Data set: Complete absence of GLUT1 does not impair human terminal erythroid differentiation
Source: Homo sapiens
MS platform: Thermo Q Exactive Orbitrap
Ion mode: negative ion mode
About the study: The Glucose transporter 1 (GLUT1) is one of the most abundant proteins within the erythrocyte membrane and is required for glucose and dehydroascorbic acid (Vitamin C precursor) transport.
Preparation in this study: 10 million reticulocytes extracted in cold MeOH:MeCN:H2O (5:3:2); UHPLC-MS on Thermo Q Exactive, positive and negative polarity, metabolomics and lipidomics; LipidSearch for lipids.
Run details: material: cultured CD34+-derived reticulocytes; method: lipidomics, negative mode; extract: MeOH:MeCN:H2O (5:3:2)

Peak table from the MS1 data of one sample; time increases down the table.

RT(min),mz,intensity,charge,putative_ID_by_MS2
2.45,407.317,3.1e5,1,
2.45,650.368,2.7e5,1,
2.46,524.351,2.1e5,1,
2.47,441.195,2.0e6,1,
2.47,522.202,1.5e6,1,
2.47,540.367,5.2e5,1,
2.47,740.472,5.0e5,1,
2.47,459.206,3.3e5,1,
2.47,538.351,3.2e5,1,
2.47,671.417,3.0e5,1,
2.47,495.183,2.3e5,1,
2.47,1121.645,2.1e5,1,
2.48,568.362,1.2e6,1,
2.48,395.244,7.1e5,1,
2.48,734.413,4.9e5,1,
2.48,556.304,2.1e5,-,
2.50,253.217,2.6e6,1,
2.50,489.278,3.7e5,1,
2.50,678.435,2.0e5,1,
2.51,327.233,3.1e5,1,
2.51,436.283,3.5e5,1,
2.52,566.383,4.4e5,1,
2.54,698.476,3.7e5,1,
2.54,708.446,3.3e5,1,
2.54,635.480,3.2e5,1,
2.54,692.451,4.3e5,1,
2.54,385.307,3.8e5,1,
2.54,294.135,3.1e5,1,C15H20NO5-
2.55,303.233,3.4e6,1,
2.55,421.296,5.4e5,-,C25H41O5-
2.55,462.299,4.1e5,1,
2.57,241.217,3.1e6,1,
2.57,727.443,5.0e5,1,
2.58,279.233,1.4e7,1,
2.58,561.380,2.2e5,-,
2.58,433.332,2.1e5,-,
2.58,361.236,2.1e5,-,
2.59,508.340,4.0e6,1,
2.59,653.406,1.4e6,1,
2.59,559.346,1.4e6,-,
2.59,640.352,1.1e6,1,
2.59,577.357,1.1e6,-,
2.59,1105.741,9.8e5,1,
2.59,661.389,3.9e5,-,
2.59,305.197,3.2e5,-,
2.59,341.270,3.1e5,1,
2.59,530.325,2.5e5,1,
2.59,437.327,2.3e5,1,
2.61,582.377,4.8e7,1,
2.61,866.577,2.6e6,1,
2.61,585.352,6.5e5,1,
2.61,664.381,6.5e5,1,
2.61,568.362,4.3e5,1,
2.61,558.333,2.8e5,-,
2.62,655.422,2.8e7,1,
2.62,718.417,8.0e6,1,
2.62,739.454,2.1e6,1,
2.62,691.398,1.8e6,1,
2.62,815.404,4.5e5,1,
2.62,610.372,3.6e5,-,
2.62,715.443,3.6e5,1,
2.63,507.348,4.4e6,1,
2.63,480.309,2.5e6,1,
2.63,158.974,1.4e6,-,
2.63,329.249,6.1e5,1,
2.63,306.135,4.8e5,-,
2.63,341.197,4.2e5,-,
2.63,578.346,3.8e5,1,
2.63,434.318,3.5e5,1,
2.63,695.312,3.1e5,-,
2.63,864.561,2.2e5,1,
2.63,570.343,2.0e5,1,
2.64,267.233,1.6e6,1,
2.65,481.332,4.3e5,1,
2.66,768.504,2.7e5,1,
2.66,250.145,2.1e5,1,
2.66,892.592,3.5e5,1,
2.66,850.581,2.1e5,1,
2.67,305.249,1.1e6,1,
2.68,158.974,1.6e6,-,
2.68,389.291,1.0e6,1,
2.68,846.550,3.1e5,1,
2.68,429.107,2.9e5,1,
2.68,880.592,2.0e5,1,
2.69,255.233,1.4e8,1,
2.69,337.236,2.1e6,1,
2.69,568.398,6.4e5,1,
2.69,533.455,5.8e5,1,
2.69,270.168,3.9e5,-,
2.69,511.473,3.5e5,-,
2.69,340.210,3.2e5,-,
2.69,244.897,3.2e5,-,
2.69,585.529,3.1e5,1,
2.69,256.222,2.1e5,-,
2.69,566.383,2.0e5,1,
2.70,465.304,4.3e6,1,
2.70,596.394,3.9e5,1,
2.70,591.390,2.8e5,1,
2.70,355.285,2.1e5,1,
2.72,736.478,2.5e5,1,
2.73,464.314,1.3e6,1,
2.74,281.248,2.0e7,1,
2.74,936.619,3.7e5,1,
2.74,363.252,2.6e5,1,
2.74,158.974,1.4e6,-,
2.75,331.264,1.2e6,1,
2.75,711.448,3.3e5,1,
2.76,652.247,2.3e5,1,
2.76,571.241,2.2e5,1,
2.77,894.608,3.2e6,1,
2.77,479.374,7.7e5,1,
2.77,413.339,3.1e5,1,
2.78,652.420,3.7e5,1,
2.79,576.367,8.5e5,1,
2.80,269.249,4.3e6,1,
2.80,515.214,7.5e5,1,
2.80,596.221,4.3e5,1,
2.80,369.301,3.9e5,1,
2.80,307.264,2.4e5,1,
2.81,848.566,1.7e6,1,
2.81,242.176,9.0e5,1,C13H24NO3-
2.84,381.229,2.5e6,1,
2.84,441.250,8.5e5,1,
2.84,874.582,7.4e5,1,
2.85,846.551,4.1e5,1,
2.85,477.359,2.2e5,1,
2.87,141.016,5.2e5,-,
2.88,158.974,2.3e6,1,
2.88,146.965,7.9e5,-,
2.88,159.975,2.6e5,1,
2.88,859.537,6.1e5,1,
2.88,922.534,3.4e5,1,
2.89,417.322,1.8e6,1,
2.89,243.899,1.4e6,-,
2.89,590.383,6.5e5,1,
2.89,333.280,2.0e5,-,
2.90,283.264,1.2e8,1,
2.90,365.267,2.3e6,1,
2.90,613.560,7.4e5,1,
2.90,589.518,6.6e5,-,
2.90,567.536,6.1e5,-,
2.90,245.895,5.5e5,-,
2.90,680.451,5.2e5,1,
2.90,201.927,5.0e5,-,
2.90,368.242,4.8e5,-,
2.90,641.573,4.1e5,-,
2.90,918.608,3.1e5,1,
2.90,383.317,2.7e5,1,
2.92,1010.585,3.3e5,1,
2.92,947.590,3.1e5,1,
2.92,283.762,3.0e5,-,
2.92,1107.573,2.0e5,1,
2.93,826.525,4.6e5,1,
2.93,862.582,2.3e5,1,
2.94,309.280,3.4e5,1,
2.96,876.598,4.4e6,1,C44H84NO10P [M+CH3COO]-
2.96,901.546,4.9e5,1,
2.96,571.241,3.7e5,1,
2.97,187.097,1.4e6,1,
2.97,802.560,2.4e5,1,
2.98,655.422,1.3e6,1,
2.98,994.590,7.6e5,1,
2.98,397.332,5.5e5,1,
2.98,571.437,5.2e5,1,
2.98,511.274,4.6e5,1,
2.98,694.467,4.6e5,1,
2.98,931.595,3.7e5,1,
2.98,1091.578,3.1e5,1,
3.00,874.582,9.1e5,1,
3.00,297.280,6.6e5,1,
3.01,832.571,3.4e6,1,C44H83NO11P-
3.02,705.519,3.7e5,1,
3.02,830.556,1.7e6,1,
3.02,816.576,2.9e5,1,
3.02,730.503,2.1e5,1,
3.03,158.974,1.4e6,-,
3.04,390.313,3.7e5,1,
3.04,902.613,2.0e5,1,
3.04,708.483,1.8e6,1,PC 26:0; C34H68NO8P [M+CH3COO]-
3.04,830.498,5.7e5,1,
3.04,571.437,4.6e5,1,
3.04,731.535,3.8e5,1,
3.04,835.589,3.0e5,1,
3.06,623.308,5.8e5,1,
3.06,987.621,4.1e5,1,
3.06,846.587,2.8e5,1,
3.06,704.315,2.1e5,1,
3.06,411.348,2.4e5,1,
3.07,913.584,5.8e5,1,
3.07,455.248,4.0e5,1,
3.08,515.214,1.2e6,1,
3.08,856.571,6.9e5,1,
3.08,719.535,2.4e5,1,
3.08,620.465,2.3e5,1,
3.08,843.519,2.2e5,1,
3.09,311.296,2.4e6,1,
3.09,860.603,2.1e6,1,
3.09,158.974,1.3e6,-,
3.09,819.519,5.6e5,1,
3.09,769.503,3.4e5,1,
3.09,806.499,3.4e5,1,
3.09,557.469,3.4e5,1,
3.10,915.599,1.3e7,1,
3.10,978.595,3.6e6,1,
3.10,951.576,1.1e6,1,
3.10,975.621,1.1e6,1,
3.10,858.586,7.3e5,1,
3.10,754.503,5.6e5,1,
3.10,999.632,4.6e5,1,
3.10,1075.582,3.3e5,1,
3.11,857.519,6.1e5,-,
3.11,764.523,4.0e5,1,
3.11,795.519,3.9e5,-,
3.11,845.535,3.5e5,1,
3.11,762.508,2.5e5,1,
3.11,780.519,2.3e5,1,
3.11,337.311,2.0e5,-,
3.12,782.498,7.3e5,1,
3.12,499.379,5.5e5,1,
3.12,832.514,5.3e5,1,
3.12,869.534,2.5e5,1,
3.12,461.364,2.4e5,1,
3.13,858.526,6.6e5,1,C48H78NO10P [M-H]-
3.13,883.535,6.1e5,1,PI 38:5; C47H81O13P [M-H]-
3.13,862.612,3.6e5,1,
3.13,571.437,2.7e5,1,
3.13,1125.689,2.1e5,1,
3.14,808.514,6.1e6,1,C44H76NO10P [M-H]-
3.14,425.364,3.7e5,1,
3.14,830.496,2.2e5,-,
3.15,733.551,6.9e6,1,
3.15,771.519,5.2e5,1,
3.15,821.534,5.0e5,1,
3.15,736.524,4.4e5,1,
3.15,659.512,4.3e5,1,
3.15,871.550,3.7e5,1,
3.16,564.344,8.7e5,1,
3.16,738.508,4.9e5,1,
3.18,796.514,1.1e6,-,C43H76NO10P [M-H]-
3.18,325.311,3.9e5,1,
3.18,784.513,3.4e5,1,
3.18,873.564,2.1e5,-,
3.18,782.534,2.0e5,-,
3.19,759.566,7.0e6,1,
3.19,762.540,6.2e5,1,
3.19,685.527,4.4e5,1,
3.19,823.551,3.5e5,-,
3.19,735.522,2.8e5,-,
3.19,841.569,2.4e5,-,
3.20,860.545,1.0e6,1,C48H80NO10P [M-H]-
3.20,446.376,3.7e5,1,
3.20,884.602,2.8e5,1,
3.21,885.550,8.3e6,1,
3.21,834.529,4.5e6,1,
3.21,655.422,1.9e6,1,
3.21,1223.761,5.3e5,1,
3.21,760.517,4.9e5,1,
3.21,747.519,4.6e5,1,
3.21,1270.761,4.6e5,1,
3.21,971.625,4.4e5,-,
3.21,134.893,4.4e5,-,
3.21,239.059,3.8e5,-,
3.21,445.369,3.4e5,-,
3.21,1286.757,2.4e5,1,
3.21,439.379,2.1e5,1,
3.22,810.529,6.3e7,1,
3.22,409.311,7.1e6,1,
3.22,747.566,1.9e6,1,
3.22,832.511,1.9e6,1,
3.22,786.530,1.5e6,1,C42H78NO10P [M-H]-
3.22,788.545,1.1e6,1,
3.22,585.500,6.0e5,-,
3.22,927.470,5.1e5,1,
3.22,911.565,2.1e5,-,
3.22,785.582,2.0e5,1,
3.22,136.890,2.0e5,-,
3.23,836.544,6.4e6,1,
3.23,158.974,1.3e6,-,
3.23,824.545,1.1e6,1,C45H79NO10P-
3.23,734.477,5.5e5,1,
3.23,773.534,4.4e5,1,
3.23,926.470,3.6e5,-,
3.23,895.507,3.0e5,1,
3.23,912.572,2.2e5,-,
3.23,797.534,2.2e5,-,
3.25,339.327,1.7e6,1,
3.25,1119.715,1.7e6,1,
3.25,710.477,1.0e6,-,
3.25,862.561,9.4e5,1,
3.25,760.490,5.6e5,1,
3.25,858.525,2.7e5,-,
3.25,773.583,2.4e5,1,
3.25,697.327,2.2e5,-,
3.26,365.342,7.9e5,-,
3.26,888.575,7.2e5,1,
3.26,841.535,3.1e5,1,
3.26,1182.710,2.6e5,-,
3.27,761.582,3.1e7,1,
3.27,814.561,3.7e6,1,PC 34:3; C42H78NO8P [M+CH3COO]-
3.27,764.552,3.5e6,1,
3.27,736.493,2.8e6,1,
3.27,687.543,1.9e6,1,
3.27,737.537,1.3e6,1,
3.29,838.560,6.9e6,1,
3.29,786.507,2.0e6,1,C43H74NNaO8P-
3.29,141.016,5.4e5,-,
3.29,313.078,2.7e5,-,
3.29,914.590,2.6e5,-,
3.29,549.525,2.3e5,1,
3.29,913.581,2.1e5,-,
3.30,790.561,7.6e6,1,
3.30,864.576,6.6e6,1,C46H80NO8P [M+CH3COO]-
3.30,787.597,3.0e6,1,
3.30,867.551,5.9e5,1,
3.30,724.493,4.1e5,-,
3.30,852.576,2.6e5,-,
3.30,776.547,2.3e5,1,
3.30,686.477,2.3e5,1,
3.30,946.579,2.1e5,1,
3.31,1254.767,5.2e6,1,
3.31,915.599,4.1e6,1,
3.31,843.550,3.1e6,1,
3.31,1191.770,2.8e6,1,
3.31,1227.747,1.6e6,1,
3.31,969.610,1.3e6,1,
3.31,712.492,1.3e6,1,PE 34:3; C39H72NO8P [M-H]-
3.31,826.561,9.4e5,1,
3.31,817.538,8.1e5,-,
3.31,793.535,7.8e5,1,
3.31,1276.807,7.4e5,-,
3.31,890.591,6.7e5,1,
3.31,1351.753,5.4e5,1,
3.31,818.530,5.4e5,-,
3.31,353.342,5.3e5,1,
3.31,1207.766,3.8e5,1,
3.31,533.352,2.4e5,1,
3.31,1017.538,2.2e5,-,
3.32,816.576,6.0e7,1,
3.32,840.576,5.7e7,1,
3.32,762.508,8.9e6,1,
3.32,819.550,2.1e6,1,
3.32,742.538,1.5e6,1,
3.32,1189.756,1.2e6,1,
3.32,922.579,1.2e6,1,
3.32,898.579,1.1e6,1,
3.32,802.561,8.6e5,1,
3.32,1252.752,5.6e5,1,
3.32,750.508,4.9e5,-,
3.32,593.373,2.8e5,1,
3.32,775.597,2.8e5,-,
3.32,778.562,2.2e5,1,
3.34,738.508,4.7e7,1,PE 36:4; C41H74NO8P [M-H]-
3.34,866.591,8.5e6,1,
3.34,788.523,3.4e6,1,
3.34,688.492,1.2e6,1,
3.34,568.494,8.3e5,-,
3.34,720.498,5.6e5,-,
3.34,571.469,5.4e5,-,
3.34,691.526,2.2e5,-,
3.34,948.595,2.1e5,-,
3.36,764.523,3.2e7,1,
3.36,714.508,2.7e6,1,
3.36,854.592,1.5e6,1,C47H85NO10P-
3.36,594.510,1.4e6,1,
3.36,892.607,1.0e6,1,
3.36,597.485,8.7e5,-,
3.36,814.537,5.4e5,1,
3.36,924.592,4.4e5,1,
3.36,869.566,3.7e5,1,
3.36,165.040,3.1e5,-,
3.36,149.008,2.3e5,-,
3.37,824.581,2.7e6,1,
3.37,746.513,2.1e6,1,
3.37,850.597,2.0e6,1,C48H85NO9P-
3.37,830.592,1.5e6,1,
3.37,367.358,1.0e6,-,
3.37,876.612,8.9e5,1,
3.37,789.613,7.7e5,1,
3.37,800.581,6.1e5,1,
3.37,918.617,2.7e5,-,
3.39,818.592,7.0e7,1,
3.39,852.612,1.1e7,1,
3.39,826.596,4.4e6,1,
3.39,1173.761,4.2e6,1,
3.39,790.538,3.6e6,1,PE 40:6; C45H78NO8P [M-H]-
3.39,772.528,2.1e6,1,
3.39,744.554,1.8e6,1,
3.39,794.548,1.8e6,1,
3.39,900.594,1.1e6,1,
3.39,752.523,8.5e5,-,
3.39,805.579,6.8e5,-,
3.39,829.573,4.1e5,-,
3.41,1175.776,2.3e7,1,
3.41,748.528,1.8e7,1,
3.41,868.607,1.6e7,1,PC 38:4; C46H84NO8P [M+CH3COO]-
3.41,722.513,1.1e7,1,
3.41,1238.772,3.8e6,1,
3.41,821.566,2.8e6,1,
3.41,1211.753,1.7e6,1,
3.41,287.995,7.3e5,1,
